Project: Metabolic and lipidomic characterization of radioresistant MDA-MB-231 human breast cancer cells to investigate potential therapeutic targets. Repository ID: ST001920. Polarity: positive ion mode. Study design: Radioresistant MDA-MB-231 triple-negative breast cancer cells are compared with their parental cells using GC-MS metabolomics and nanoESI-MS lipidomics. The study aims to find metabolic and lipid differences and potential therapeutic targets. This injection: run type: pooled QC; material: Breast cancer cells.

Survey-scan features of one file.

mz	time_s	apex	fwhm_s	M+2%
624.7	83	2.0e4	9	-
596.6	83	1.9e4	1	-
591.5	83	1.9e4	2	-
776.7	83	1.9e4	3	-
790.6	83	1.8e4	1	-
718.8	83	1.8e4	3	-
984.7	83	1.7e4	5	-
703.8	83	1.7e4	4	-
609.4	83	3.0e4	4	-
564.2	83	2.8e4	7	-
704.4	83	2.2e4	5	-
1099.1	83	2.1e4	2	-
744.4	83	1.9e4	4	-
843.3	83	1.8e4	3	-
733.5	83	3.1e4	6	-
834.7	83	2.8e4	6	-
812.5	83	2.3e4	9	-
776.2	83	2.2e4	7	-
777.3	83	1.9e4	6	-
826.1	83	1.8e4	2	-
1009.2	83	3.5e4	2	-
579.2	83	3.1e4	6	-
816.4	83	2.7e4	3	-
759.7	83	2.5e4	6	-
796.2	83	1.9e4	3	-
1010.2	83	3.6e4	1	-
782.6	83	2.8e4	4	-
896.6	83	2.5e4	2	-
775.0	83	2.5e4	5	-
599.0	83	1.7e4	3	-
592.0	83	1.7e4	5	-
578.5	83	3.4e4	10	-
592.8	83	3.2e4	5	-
894.4	83	3.1e4	1	-
595.8	83	2.7e4	10	-
790.4	83	2.7e4	6	-
822.2	83	2.4e4	8	-
680.2	83	1.8e4	7	-
624.1	83	1.7e4	3	-
522.3	83	2.3e4	4	-
776.9	83	1.9e4	4	-
769.5	83	1.8e4	5	-
1057.4	83	1.7e4	1	-
772.6	84	2.7e4	5	-
1072.4	84	1.7e4	1	-
758.1	84	3.1e4	3	-
686.0	84	2.9e4	2	-
808.6	84	2.2e4	9	-
642.0	84	2.1e4	6	-
608.3	84	2.0e4	1	-
703.5	84	2.7e4	4	-
596.4	84	2.2e4	16	-
719.4	84	1.9e4	4	-
1169.3	84	1.9e4	6	-
617.0	84	1.7e4	3	-
684.2	84	2.5e4	3	-
593.2	84	2.0e4	1	-
831.4	84	2.0e4	2	-
614.4	84	1.8e4	2	-
825.5	84	1.8e4	2	-
1008.3	84	1.8e4	2	-
718.5	84	2.4e4	6	-
986.4	84	2.2e4	4	-
806.1	84	1.9e4	1	-
746.7	84	3.0e4	2	-
504.6	84	2.5e4	8	-
836.0	84	1.8e4	6	-
642.6	84	2.1e4	1	-
793.8	84	1.9e4	2	-
748.5	84	1.8e4	4	-
827.9	84	1.8e4	2	-
766.3	84	1.7e4	3	-
752.4	85	2.3e4	4	-
522.3	85	2.2e4	3	-
813.4	85	1.9e4	7	-
894.3	85	1.8e4	4	-
774.6	85	2.9e4	10	-
734.4	85	2.4e4	1	-
670.8	85	2.3e4	4	-
613.0	85	2.3e4	6	-
625.0	85	2.2e4	7	-
806.4	85	2.2e4	8	-
590.7	85	2.1e4	7	-
817.4	85	3.2e4	12	-
508.7	85	2.4e4	6	-
706.5	85	2.3e4	4	-
976.7	85	2.3e4	1	-
624.5	85	2.1e4	14	-
575.8	85	1.8e4	4	-
777.5	85	1.8e4	3	-
984.3	85	1.8e4	1	-
480.5	85	1.7e4	4	-
785.7	85	3.1e4	4	-
782.6	85	2.6e4	4	-
794.5	85	2.5e4	10	-
704.5	85	2.2e4	22	-
533.2	85	2.1e4	11	-
598.6	85	1.9e4	7	-
508.3	85	1.8e4	1	-
606.7	85	1.8e4	3	-
